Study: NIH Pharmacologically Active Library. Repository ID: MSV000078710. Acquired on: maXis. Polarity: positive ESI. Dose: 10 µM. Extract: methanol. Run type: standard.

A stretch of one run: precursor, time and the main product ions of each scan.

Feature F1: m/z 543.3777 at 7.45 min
57.032 (28%)
109.100 (28%)
140.958 (36%)
152.149 (31%)
153.125 (29%)
162.931 (32%)
171.966 (28%)
178.027 (36%)
180.946 (53%)
184.934 (32%)
186.969 (31%)
202.966 (51%)
210.972 (29%)
216.984 (48%)
218.977 (48%)
222.973 (36%)
228.064 (33%)
231.003 (31%)
232.994 (44%)
236.026 (31%)
245.013 (51%)
248.031 (39%)
249.008 (32%)
261.038 (31%)
263.016 (31%)
267.981 (29%)
275.039 (34%)
291.227 (37%)
303.067 (30%)
329.099 (47%)
331.115 (30%)
347.139 (36%)
385.047 (34%)
511.129 (53%)
540.392 (100%)
541.380 (59%)

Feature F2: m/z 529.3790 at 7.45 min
104.910 (23%)
105.000 (100%)
106.001 (26%)
109.100 (18%)
115.125 (7%)
124.122 (18%)
133.027 (16%)
142.936 (21%)
143.015 (96%)
147.109 (9%)
166.210 (10%)
219.168 (22%)
273.131 (9%)
300.843 (9%)
313.107 (17%)
369.200 (18%)
386.043 (18%)
393.063 (19%)
403.198 (12%)
458.476 (16%)
470.927 (21%)
483.388 (17%)
492.308 (16%)
492.661 (21%)
515.463 (17%)
526.854 (21%)
527.384 (36%)
527.439 (13%)

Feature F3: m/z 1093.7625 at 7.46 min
120.052 (4%)
130.960 (4%)
143.010 (4%)
222.750 (5%)
240.959 (19%)
242.952 (31%)
244.951 (4%)
262.104 (5%)
312.896 (4%)
331.229 (6%)
331.261 (4%)
348.153 (4%)
357.319 (4%)
409.140 (28%)
410.145 (8%)
411.140 (30%)
411.986 (4%)
413.145 (4%)
444.201 (4%)
484.009 (4%)
508.308 (4%)
526.302 (4%)
537.406 (7%)
543.369 (4%)
550.953 (4%)
575.811 (4%)
577.332 (100%)
577.403 (5%)
577.527 (4%)
578.334 (37%)
579.017 (6%)
579.333 (53%)
580.332 (20%)
581.342 (5%)
582.347 (7%)
688.356 (4%)

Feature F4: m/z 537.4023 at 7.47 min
145.013 (19%)
162.135 (20%)
179.027 (15%)
193.863 (15%)
210.071 (15%)
218.964 (18%)
221.152 (16%)
221.188 (15%)
236.001 (15%)
246.068 (16%)
270.068 (17%)
298.834 (16%)
323.812 (15%)
324.870 (22%)
346.266 (16%)
353.290 (18%)
361.228 (15%)
362.159 (15%)
369.202 (100%)
370.204 (42%)
386.165 (22%)
390.377 (15%)
391.952 (15%)
393.680 (21%)
406.892 (15%)
424.257 (17%)
433.134 (17%)
435.752 (20%)
444.323 (17%)
446.739 (15%)
454.280 (17%)
454.466 (16%)
471.965 (16%)
475.895 (15%)
529.274 (21%)
535.548 (16%)

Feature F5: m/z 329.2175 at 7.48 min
46.037 (30%)
94.123 (32%)
98.947 (33%)
101.905 (32%)
116.986 (40%)
118.923 (41%)
131.001 (36%)
134.947 (40%)
137.955 (33%)
138.935 (33%)
140.980 (42%)
141.986 (37%)
142.977 (33%)
143.010 (31%)
144.940 (30%)
148.921 (56%)
152.992 (45%)
154.963 (55%)
157.011 (34%)
162.936 (100%)
172.946 (34%)
180.944 (83%)
186.968 (39%)
190.968 (33%)
192.972 (49%)
196.921 (34%)
210.975 (36%)
216.981 (33%)
218.997 (36%)
220.977 (39%)
221.090 (42%)
234.840 (33%)
255.909 (36%)
267.190 (36%)
289.077 (45%)
313.178 (33%)

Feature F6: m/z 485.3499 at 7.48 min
95.087 (96%)
97.100 (86%)
105.065 (73%)
138.999 (31%)
171.007 (57%)
173.132 (71%)
197.102 (80%)
206.206 (57%)
228.118 (75%)
237.149 (90%)
241.184 (49%)
243.222 (61%)
243.278 (37%)
263.045 (80%)
267.236 (29%)
276.083 (51%)
342.705 (31%)
369.851 (49%)
371.065 (51%)
373.358 (39%)
377.175 (57%)
387.257 (98%)
387.288 (96%)
398.310 (71%)
442.915 (90%)
458.268 (59%)
471.278 (100%)
482.277 (82%)
483.349 (43%)
483.445 (94%)

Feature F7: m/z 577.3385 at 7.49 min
79.006 (14%)
98.109 (18%)
143.008 (18%)
168.107 (25%)
168.934 (28%)
170.934 (23%)
175.026 (15%)
176.017 (19%)
186.949 (33%)
188.945 (20%)
188.970 (17%)
192.058 (27%)
196.946 (21%)
207.093 (19%)
208.114 (19%)
218.155 (25%)
222.948 (34%)
223.967 (20%)
240.960 (100%)
241.970 (18%)
242.959 (49%)
243.962 (19%)
269.221 (27%)
279.168 (16%)
296.321 (19%)
313.255 (15%)
328.161 (17%)
331.200 (15%)
356.725 (25%)
371.361 (23%)
409.145 (34%)
410.151 (19%)
411.134 (17%)
574.384 (38%)
574.428 (18%)
575.387 (20%)

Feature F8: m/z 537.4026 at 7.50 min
106.006 (10%)
109.044 (11%)
139.175 (10%)
144.019 (10%)
147.119 (10%)
178.937 (10%)
180.982 (11%)
193.177 (11%)
207.015 (10%)
213.151 (10%)
232.134 (12%)
264.173 (10%)
295.167 (11%)
317.802 (11%)
338.667 (11%)
342.252 (11%)
360.162 (10%)
366.700 (13%)
369.205 (100%)
370.208 (17%)
388.296 (11%)
397.151 (11%)
439.136 (11%)
451.205 (11%)
458.366 (11%)
459.696 (10%)
468.331 (12%)
492.003 (10%)
494.302 (11%)
494.895 (11%)
496.277 (16%)
505.525 (11%)
521.046 (12%)
525.658 (10%)
530.974 (11%)
534.783 (14%)

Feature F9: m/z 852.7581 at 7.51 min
46.936 (14%)
91.121 (12%)
110.102 (15%)
111.059 (17%)
112.116 (14%)
115.017 (12%)
124.118 (16%)
128.109 (12%)
143.017 (100%)
147.121 (12%)
161.027 (20%)
167.143 (14%)
207.058 (12%)
242.952 (11%)
267.269 (12%)
302.859 (13%)
311.735 (14%)
317.132 (11%)
321.303 (10%)
329.215 (28%)
330.212 (12%)
331.214 (11%)
337.101 (24%)
338.340 (20%)
339.162 (10%)
537.399 (17%)
539.382 (12%)
543.370 (11%)
577.317 (14%)
578.345 (10%)
588.495 (12%)
595.371 (12%)
655.973 (12%)
772.325 (13%)
807.996 (11%)
814.975 (13%)

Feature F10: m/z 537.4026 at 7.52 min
109.102 (28%)
143.013 (28%)
144.030 (35%)
154.936 (34%)
185.918 (35%)
231.903 (28%)
243.166 (28%)
251.186 (34%)
265.216 (34%)
309.178 (34%)
314.722 (43%)
321.132 (39%)
332.269 (35%)
333.191 (30%)
369.204 (100%)
370.204 (48%)
371.219 (29%)
373.758 (28%)
425.163 (34%)
426.745 (35%)
430.470 (29%)
434.365 (30%)
446.478 (28%)
465.823 (31%)
467.758 (32%)
477.738 (28%)
478.077 (41%)
480.347 (30%)
490.746 (29%)
511.220 (30%)
528.006 (28%)
535.690 (33%)

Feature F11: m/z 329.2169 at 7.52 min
50.915 (42%)
94.972 (34%)
101.903 (26%)
108.921 (30%)
114.915 (29%)
116.929 (60%)
132.986 (37%)
134.939 (63%)
138.936 (26%)
140.991 (37%)
148.921 (28%)
156.949 (29%)
162.934 (100%)
164.928 (28%)
174.939 (32%)
179.006 (32%)
180.946 (35%)
181.939 (29%)
182.940 (49%)
183.109 (28%)
188.996 (39%)
190.965 (26%)
194.959 (31%)
197.066 (52%)
202.969 (29%)
209.981 (30%)
212.974 (37%)
216.978 (48%)
218.976 (30%)
225.032 (26%)
230.989 (30%)
245.021 (29%)
249.005 (31%)
252.959 (34%)
261.025 (42%)
327.289 (34%)

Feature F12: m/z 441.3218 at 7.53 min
107.086 (30%)
143.103 (24%)
161.130 (5%)
162.945 (34%)
180.942 (22%)
187.144 (16%)
198.126 (29%)
205.960 (25%)
239.022 (25%)
244.158 (16%)
261.176 (33%)
298.242 (26%)
309.116 (16%)
329.193 (6%)
345.426 (29%)
362.163 (14%)
366.128 (31%)
381.668 (27%)
388.001 (15%)
412.391 (21%)
412.471 (6%)
434.356 (12%)
439.661 (9%)
441.315 (100%)

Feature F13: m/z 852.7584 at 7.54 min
49.052 (9%)
58.061 (11%)
68.030 (10%)
70.099 (12%)
111.082 (11%)
113.075 (10%)
115.023 (19%)
123.109 (16%)
128.111 (11%)
143.016 (100%)
144.018 (13%)
162.024 (11%)
199.066 (10%)
255.224 (11%)
296.283 (13%)
303.077 (10%)
304.121 (10%)
321.303 (19%)
329.218 (24%)
338.336 (19%)
347.218 (11%)
365.085 (10%)
395.676 (10%)
432.219 (10%)
505.292 (9%)
515.423 (12%)
515.978 (11%)
537.380 (17%)
538.404 (16%)
577.345 (11%)
578.374 (10%)
687.343 (13%)
765.519 (10%)
807.975 (10%)
832.874 (13%)
850.567 (13%)

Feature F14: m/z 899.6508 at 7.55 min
118.080 (6%)
121.059 (4%)
123.076 (5%)
123.113 (4%)
150.132 (6%)
164.110 (5%)
175.938 (5%)
180.083 (6%)
189.107 (5%)
221.084 (6%)
240.956 (5%)
269.911 (4%)
273.902 (6%)
309.249 (5%)
333.076 (5%)
370.207 (4%)
373.104 (5%)
382.283 (5%)
385.218 (6%)
386.235 (5%)
387.245 (9%)
389.140 (5%)
437.149 (6%)
446.537 (5%)
524.017 (6%)
525.805 (5%)
536.958 (6%)
537.394 (100%)
537.567 (4%)
538.397 (36%)
539.396 (33%)
540.397 (13%)
541.465 (5%)
542.234 (6%)
897.587 (13%)
898.082 (5%)

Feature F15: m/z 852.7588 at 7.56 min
107.087 (12%)
111.078 (15%)
113.058 (15%)
115.022 (33%)
115.091 (17%)
116.028 (17%)
117.018 (16%)
135.022 (18%)
140.980 (19%)
143.015 (100%)
144.022 (20%)
145.011 (21%)
161.026 (27%)
181.052 (12%)
213.125 (17%)
220.203 (18%)
222.804 (14%)
235.017 (14%)
265.180 (12%)
273.013 (12%)
321.304 (13%)
331.222 (16%)
334.232 (12%)
337.102 (14%)
338.355 (13%)
339.305 (14%)
340.343 (14%)
341.163 (13%)
342.068 (16%)
388.900 (14%)
518.428 (17%)
538.388 (16%)
585.857 (12%)
746.041 (17%)
770.567 (13%)
809.020 (15%)

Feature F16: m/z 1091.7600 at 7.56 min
53.912 (3%)
139.112 (4%)
143.014 (4%)
161.088 (4%)
222.949 (7%)
227.959 (4%)
232.249 (5%)
240.959 (33%)
242.957 (23%)
243.963 (4%)
268.947 (4%)
316.349 (4%)
325.376 (4%)
329.213 (4%)
335.919 (4%)
407.113 (4%)
409.147 (28%)
410.146 (7%)
411.139 (14%)
412.146 (6%)
479.279 (4%)
494.873 (4%)
512.373 (4%)
537.407 (4%)
539.410 (4%)
542.475 (4%)
567.707 (4%)
576.538 (7%)
577.334 (100%)
578.335 (37%)
578.485 (5%)
579.330 (66%)
580.333 (20%)
581.340 (7%)
583.426 (4%)
1089.615 (4%)

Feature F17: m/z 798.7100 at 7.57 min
111.122 (8%)
115.022 (15%)
143.015 (100%)
144.018 (16%)
145.012 (7%)
161.025 (15%)
167.105 (8%)
219.000 (8%)
220.983 (11%)
234.953 (14%)
245.014 (7%)
284.294 (34%)
285.299 (14%)
287.149 (7%)
329.111 (11%)
330.109 (11%)
331.130 (7%)
335.094 (7%)
403.142 (11%)
459.269 (17%)
460.776 (8%)
509.148 (8%)
511.146 (9%)
513.133 (8%)
537.382 (10%)
538.390 (8%)
543.365 (35%)
543.872 (24%)
544.372 (14%)
545.377 (11%)
677.344 (12%)
679.343 (9%)
749.356 (19%)
750.370 (15%)
751.360 (28%)
752.463 (8%)

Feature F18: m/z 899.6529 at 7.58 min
99.020 (5%)
117.089 (9%)
147.111 (5%)
155.069 (5%)
159.862 (6%)
190.975 (5%)
216.987 (7%)
250.257 (6%)
259.792 (5%)
330.820 (5%)
337.792 (5%)
341.306 (5%)
346.166 (5%)
346.870 (7%)
359.124 (5%)
362.299 (5%)
380.161 (5%)
385.234 (16%)
389.241 (6%)
389.823 (5%)
405.480 (6%)
406.153 (5%)
417.296 (5%)
433.200 (6%)
536.068 (7%)
537.392 (100%)
538.319 (6%)
538.396 (26%)
539.225 (5%)
539.390 (17%)
540.400 (7%)
542.701 (5%)
638.443 (7%)
738.481 (7%)
823.549 (5%)
895.471 (5%)

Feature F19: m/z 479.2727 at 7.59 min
103.920 (64%)
103.979 (23%)
141.131 (61%)
162.135 (89%)
175.141 (84%)
191.102 (88%)
197.111 (55%)
204.181 (57%)
210.174 (70%)
233.135 (80%)
233.175 (41%)
241.216 (73%)
250.153 (43%)
254.135 (57%)
257.098 (68%)
273.236 (46%)
293.112 (75%)
295.160 (54%)
304.066 (75%)
308.094 (80%)
323.232 (54%)
345.718 (54%)
359.437 (64%)
368.982 (73%)
376.097 (34%)
379.346 (61%)
415.724 (66%)
438.131 (43%)
448.537 (66%)
463.450 (46%)
464.243 (73%)
465.896 (30%)
477.255 (50%)
477.320 (100%)

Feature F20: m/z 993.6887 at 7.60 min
143.012 (8%)
161.027 (4%)
163.148 (4%)
175.141 (4%)
271.243 (4%)
275.178 (5%)
305.368 (4%)
329.106 (5%)
329.218 (4%)
331.312 (4%)
344.830 (5%)
352.411 (4%)
363.164 (7%)
363.846 (4%)
379.257 (5%)
410.118 (4%)
419.238 (3%)
420.245 (5%)
457.288 (4%)
470.392 (4%)
479.265 (59%)
479.697 (4%)
480.268 (19%)
480.364 (4%)
481.269 (6%)
481.351 (5%)
537.392 (100%)
538.395 (18%)
539.207 (5%)
539.401 (9%)
540.387 (6%)
617.366 (4%)
713.932 (4%)
791.531 (4%)
892.227 (4%)
991.744 (4%)

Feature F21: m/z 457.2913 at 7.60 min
70.961 (29%)
107.080 (41%)
109.098 (35%)
135.112 (39%)
136.114 (36%)
145.062 (34%)
148.117 (24%)
149.015 (28%)
172.873 (27%)
195.173 (39%)
213.061 (30%)
213.919 (12%)
273.069 (25%)
280.903 (31%)
289.091 (73%)
293.136 (16%)
339.316 (42%)
345.156 (68%)
345.684 (13%)
346.154 (33%)
347.166 (29%)
355.253 (23%)
361.387 (42%)
367.184 (25%)
399.761 (50%)
401.214 (100%)
402.230 (84%)
436.425 (44%)
438.264 (15%)
439.332 (24%)
454.356 (33%)
455.323 (29%)

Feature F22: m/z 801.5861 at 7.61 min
98.986 (24%)
143.014 (35%)
164.925 (31%)
186.124 (22%)
186.975 (24%)
216.976 (28%)
218.997 (62%)
220.988 (37%)
222.994 (24%)
233.017 (35%)
234.955 (30%)
247.033 (35%)
252.965 (30%)
284.295 (22%)
329.107 (53%)
403.144 (42%)
405.148 (25%)
421.160 (23%)
459.768 (23%)
509.148 (37%)
511.145 (35%)
537.392 (27%)
542.386 (25%)
543.369 (100%)
543.869 (36%)
544.372 (42%)
544.870 (51%)
545.378 (24%)
571.332 (24%)
581.165 (23%)
677.341 (29%)
678.337 (22%)
749.354 (77%)
750.366 (35%)
751.356 (44%)
752.337 (29%)

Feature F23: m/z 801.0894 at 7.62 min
161.021 (43%)
180.946 (44%)
216.983 (40%)
218.999 (41%)
222.987 (30%)
233.010 (38%)
234.953 (42%)
284.291 (41%)
292.101 (31%)
329.108 (75%)
331.108 (68%)
375.183 (71%)
403.147 (55%)
421.145 (38%)
435.303 (34%)
437.132 (33%)
459.276 (39%)
459.785 (36%)
460.273 (48%)
509.155 (61%)
509.162 (49%)
543.371 (100%)
543.875 (69%)
544.368 (86%)
544.880 (79%)
545.376 (47%)
677.340 (68%)
678.350 (33%)
679.329 (38%)
679.342 (32%)
749.367 (79%)
750.364 (46%)
751.345 (83%)
752.361 (54%)
753.347 (40%)
754.353 (38%)

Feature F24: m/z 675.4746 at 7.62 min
57.974 (41%)
107.053 (30%)
115.076 (26%)
157.063 (42%)
180.081 (34%)
180.952 (27%)
183.031 (22%)
194.918 (34%)
227.196 (30%)
242.118 (34%)
263.055 (37%)
275.066 (24%)
312.917 (27%)
321.324 (30%)
329.117 (33%)
330.110 (26%)
342.211 (23%)
355.257 (25%)
403.278 (26%)
445.435 (26%)
446.541 (22%)
521.336 (24%)
537.377 (100%)
537.384 (83%)
537.425 (23%)
538.402 (50%)
539.401 (31%)
543.518 (23%)
629.467 (26%)
630.476 (34%)
637.563 (27%)
643.446 (25%)
658.309 (24%)
672.464 (26%)
672.583 (33%)
673.460 (32%)

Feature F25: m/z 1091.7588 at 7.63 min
110.916 (4%)
143.014 (8%)
143.889 (4%)
145.014 (4%)
152.014 (4%)
161.029 (5%)
198.940 (4%)
240.956 (16%)
241.221 (4%)
241.959 (7%)
242.954 (12%)
261.263 (4%)
329.206 (5%)
329.243 (4%)
330.208 (5%)
360.200 (4%)
405.235 (4%)
409.145 (34%)
410.146 (7%)
411.140 (10%)
412.146 (4%)
413.187 (4%)
425.796 (4%)
495.231 (5%)
557.678 (4%)
561.209 (5%)
575.472 (4%)
577.333 (100%)
577.404 (4%)
578.266 (4%)
578.330 (28%)
579.333 (43%)
580.333 (16%)
581.348 (7%)
581.571 (3%)
885.480 (4%)

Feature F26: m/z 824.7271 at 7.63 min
108.028 (15%)
114.061 (15%)
116.030 (13%)
137.002 (17%)
139.124 (11%)
143.016 (100%)
144.021 (20%)
144.126 (16%)
145.009 (13%)
161.024 (22%)
217.139 (11%)
239.142 (14%)
275.270 (12%)
287.061 (18%)
293.288 (14%)
301.218 (13%)
307.138 (13%)
310.303 (17%)
312.182 (19%)
329.215 (18%)
330.215 (11%)
348.700 (15%)
375.669 (16%)
385.315 (20%)
447.378 (11%)
455.299 (14%)
515.407 (12%)
537.393 (21%)
538.412 (17%)
539.375 (12%)
539.428 (13%)
628.933 (11%)
649.408 (11%)
659.351 (14%)
821.591 (22%)
823.035 (12%)

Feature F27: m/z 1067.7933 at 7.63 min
97.067 (27%)
115.018 (29%)
119.044 (29%)
133.064 (24%)
143.015 (35%)
146.015 (26%)
159.013 (30%)
161.027 (26%)
201.152 (27%)
251.136 (23%)
263.191 (29%)
298.149 (24%)
314.066 (28%)
314.175 (22%)
329.211 (41%)
333.377 (25%)
364.200 (34%)
368.398 (36%)
377.186 (26%)
381.198 (22%)
427.757 (29%)
436.791 (37%)
484.198 (26%)
522.514 (24%)
525.325 (31%)
537.391 (52%)
538.395 (48%)
539.395 (34%)
553.370 (100%)
554.371 (49%)
555.363 (56%)
556.378 (43%)
556.579 (23%)
561.086 (22%)
687.338 (24%)
837.637 (36%)

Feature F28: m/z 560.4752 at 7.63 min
119.085 (58%)
121.877 (72%)
123.034 (46%)
130.828 (28%)
136.121 (88%)
137.123 (81%)
138.109 (26%)
145.105 (16%)
173.077 (63%)
220.209 (40%)
225.220 (72%)
231.979 (53%)
237.784 (28%)
260.045 (63%)
303.081 (77%)
325.950 (47%)
348.168 (54%)
389.249 (39%)
399.208 (70%)
404.246 (61%)
429.286 (39%)
444.306 (63%)
465.265 (72%)
478.382 (51%)
480.378 (46%)
487.365 (63%)
489.283 (74%)
500.391 (16%)
501.385 (61%)
502.161 (60%)
507.666 (63%)
525.521 (67%)
550.328 (47%)
558.382 (56%)
558.454 (58%)
560.476 (100%)

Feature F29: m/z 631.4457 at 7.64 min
128.148 (79%)
152.997 (52%)
155.950 (69%)
157.076 (83%)
164.133 (83%)
172.936 (62%)
173.130 (93%)
173.932 (55%)
183.923 (78%)
187.136 (79%)
207.024 (90%)
216.981 (64%)
220.079 (81%)
227.211 (71%)
241.930 (91%)
252.004 (59%)
269.006 (62%)
286.990 (64%)
299.064 (98%)
301.047 (88%)
304.118 (59%)
313.156 (59%)
313.245 (88%)
329.084 (100%)
334.206 (66%)
385.227 (59%)
401.278 (67%)
403.154 (81%)
502.451 (64%)
513.265 (62%)
551.790 (53%)
553.348 (78%)
563.375 (76%)
586.439 (78%)
621.671 (62%)
629.517 (62%)

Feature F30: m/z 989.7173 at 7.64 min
46.923 (7%)
75.053 (7%)
107.014 (6%)
120.100 (7%)
133.096 (7%)
142.881 (8%)
143.015 (61%)
144.018 (13%)
178.827 (7%)
179.950 (7%)
213.157 (8%)
251.045 (20%)
260.839 (6%)
302.928 (8%)
306.883 (7%)
307.106 (51%)
308.106 (7%)
329.212 (29%)
330.217 (7%)
337.383 (7%)
347.220 (8%)
361.883 (7%)
362.779 (7%)
363.170 (100%)
364.169 (29%)
394.232 (7%)
419.152 (7%)
419.230 (56%)
420.234 (10%)
473.404 (9%)
475.300 (21%)
476.292 (16%)
477.311 (7%)
511.008 (6%)
537.396 (12%)
712.443 (7%)

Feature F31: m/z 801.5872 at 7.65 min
131.001 (20%)
162.936 (53%)
180.944 (22%)
190.971 (18%)
218.985 (27%)
220.970 (19%)
220.991 (32%)
222.991 (24%)
230.995 (25%)
233.000 (25%)
234.951 (25%)
244.920 (18%)
261.041 (39%)
329.104 (42%)
331.103 (45%)
333.104 (21%)
459.776 (24%)
460.279 (19%)
460.775 (18%)
489.120 (18%)
509.155 (22%)
511.151 (26%)
521.868 (18%)
537.389 (44%)
543.370 (100%)
543.864 (21%)
544.372 (52%)
545.381 (18%)
545.872 (18%)
677.343 (45%)
678.344 (26%)
679.328 (25%)
747.345 (23%)
749.355 (49%)
750.355 (25%)
751.362 (22%)

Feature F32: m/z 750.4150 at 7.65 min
147.114 (9%)
175.089 (11%)
179.229 (11%)
233.123 (9%)
242.955 (9%)
305.229 (9%)
329.865 (11%)
337.079 (12%)
388.205 (10%)
431.127 (8%)
443.250 (9%)
447.159 (8%)
489.195 (11%)
494.169 (10%)
522.209 (10%)
523.224 (9%)
524.842 (11%)
537.388 (10%)
553.077 (9%)
560.393 (9%)
609.376 (8%)
631.430 (10%)
653.338 (16%)
654.301 (11%)
679.318 (11%)
693.348 (26%)
694.348 (16%)
694.453 (12%)
695.355 (19%)
696.359 (17%)
697.346 (10%)
709.382 (100%)
710.382 (36%)
711.378 (40%)
712.380 (43%)
746.480 (9%)

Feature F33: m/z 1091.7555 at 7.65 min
126.999 (6%)
134.122 (5%)
240.955 (27%)
241.954 (5%)
242.958 (19%)
243.965 (9%)
258.962 (5%)
277.935 (5%)
297.147 (5%)
304.760 (5%)
329.216 (14%)
329.258 (5%)
396.108 (5%)
403.242 (5%)
408.371 (5%)
409.144 (43%)
410.155 (5%)
411.140 (16%)
411.213 (5%)
413.155 (5%)
425.414 (5%)
428.259 (5%)
469.378 (6%)
537.399 (7%)
538.416 (5%)
543.379 (5%)
557.391 (6%)
577.330 (100%)
577.413 (8%)
577.746 (6%)
578.340 (37%)
579.327 (60%)
580.339 (27%)
581.326 (10%)
597.373 (5%)
684.450 (5%)

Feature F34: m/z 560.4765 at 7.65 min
139.145 (83%)
202.170 (61%)
203.034 (61%)
239.050 (63%)
258.072 (63%)
271.138 (70%)
315.153 (100%)
326.346 (80%)
327.177 (59%)
331.153 (69%)
343.328 (72%)
345.274 (65%)
363.171 (76%)
363.983 (52%)
382.403 (50%)
395.383 (56%)
421.412 (78%)
422.394 (74%)
425.172 (48%)
504.541 (81%)
519.761 (80%)
519.888 (67%)
533.334 (43%)
542.419 (65%)
547.036 (41%)
556.161 (78%)
556.306 (20%)
557.335 (56%)
557.443 (65%)
557.499 (81%)
557.974 (70%)
558.407 (50%)
558.477 (59%)

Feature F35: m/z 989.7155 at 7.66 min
116.870 (3%)
141.077 (3%)
142.891 (4%)
143.016 (35%)
144.013 (7%)
155.986 (4%)
169.198 (4%)
179.025 (4%)
246.056 (3%)
251.043 (16%)
280.203 (4%)
307.108 (42%)
308.112 (8%)
309.111 (5%)
329.216 (6%)
329.269 (5%)
330.227 (5%)
349.139 (4%)
355.186 (4%)
359.653 (4%)
362.922 (4%)
363.171 (100%)
364.173 (19%)
365.176 (8%)
374.090 (4%)
381.186 (4%)
419.233 (46%)
420.236 (13%)
421.240 (8%)
472.105 (4%)
473.090 (7%)
475.297 (19%)
476.297 (8%)
479.293 (4%)
537.396 (6%)
733.860 (4%)

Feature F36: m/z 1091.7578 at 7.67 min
143.017 (5%)
172.000 (4%)
196.946 (4%)
233.221 (5%)
240.959 (17%)
241.959 (3%)
242.957 (14%)
243.966 (3%)
251.910 (4%)
259.725 (3%)
329.219 (4%)
369.136 (4%)
372.985 (4%)
401.068 (4%)
402.948 (4%)
409.146 (28%)
410.150 (11%)
411.148 (17%)
413.168 (4%)
428.269 (4%)
443.263 (4%)
467.178 (5%)
482.505 (4%)
508.026 (5%)
515.609 (3%)
527.258 (4%)
537.387 (5%)
542.647 (3%)
577.222 (4%)
577.330 (100%)
578.335 (19%)
578.414 (4%)
579.332 (33%)
580.341 (19%)
581.335 (4%)
582.325 (4%)

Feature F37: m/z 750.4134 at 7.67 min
237.119 (7%)
264.002 (8%)
297.024 (8%)
308.092 (7%)
315.066 (8%)
387.209 (10%)
388.205 (8%)
432.774 (8%)
487.160 (8%)
487.191 (6%)
488.175 (7%)
521.228 (7%)
523.237 (8%)
537.406 (7%)
539.198 (7%)
539.392 (7%)
572.212 (6%)
624.505 (6%)
631.463 (8%)
653.331 (11%)
654.333 (9%)
655.308 (9%)
669.434 (7%)
693.338 (21%)
693.804 (8%)
694.362 (11%)
695.346 (7%)
696.229 (7%)
707.111 (7%)
709.383 (100%)
710.383 (41%)
711.380 (46%)
712.382 (27%)
713.401 (8%)
732.771 (7%)
736.013 (7%)

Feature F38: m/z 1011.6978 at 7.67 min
108.088 (7%)
115.016 (6%)
143.010 (7%)
144.019 (7%)
209.855 (7%)
221.224 (7%)
273.171 (7%)
316.041 (9%)
329.209 (7%)
369.207 (6%)
369.457 (6%)
401.993 (7%)
406.828 (7%)
481.352 (6%)
493.303 (7%)
495.248 (9%)
495.366 (8%)
495.405 (7%)
496.242 (6%)
497.274 (13%)
498.265 (10%)
499.253 (7%)
509.364 (7%)
537.395 (100%)
538.397 (35%)
539.143 (6%)
539.394 (12%)
550.348 (7%)
570.438 (7%)
650.338 (6%)
685.817 (9%)
919.419 (11%)
934.624 (6%)
1008.070 (7%)
1009.695 (6%)
1011.701 (11%)

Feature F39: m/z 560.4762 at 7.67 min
95.084 (76%)
111.120 (91%)
122.098 (28%)
147.117 (78%)
187.150 (65%)
235.243 (57%)
242.054 (78%)
264.271 (74%)
267.087 (61%)
271.234 (52%)
273.254 (100%)
305.147 (46%)
333.185 (69%)
347.245 (65%)
350.286 (54%)
354.230 (59%)
362.967 (50%)
390.433 (63%)
412.197 (65%)
461.465 (59%)
469.465 (56%)
473.290 (57%)
473.333 (93%)
476.165 (87%)
487.353 (91%)
488.316 (56%)
513.298 (69%)
553.097 (26%)
557.327 (41%)
557.426 (41%)
557.548 (44%)
557.943 (67%)
558.446 (72%)
558.500 (81%)

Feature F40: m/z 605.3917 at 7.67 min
68.929 (41%)
94.065 (29%)
95.085 (17%)
101.065 (28%)
160.071 (35%)
163.136 (14%)
180.084 (40%)
194.160 (31%)
201.139 (29%)
243.068 (19%)
275.228 (33%)
277.319 (38%)
320.191 (29%)
320.284 (24%)
341.332 (31%)
406.447 (13%)
415.295 (30%)
446.487 (32%)
448.121 (14%)
497.276 (21%)
536.304 (29%)
537.390 (100%)
537.462 (18%)
538.025 (14%)
538.297 (23%)
538.389 (29%)
538.428 (65%)
539.391 (24%)
543.245 (21%)
568.585 (32%)
581.184 (23%)
591.309 (17%)
602.444 (18%)
603.389 (76%)
603.423 (41%)
603.556 (20%)
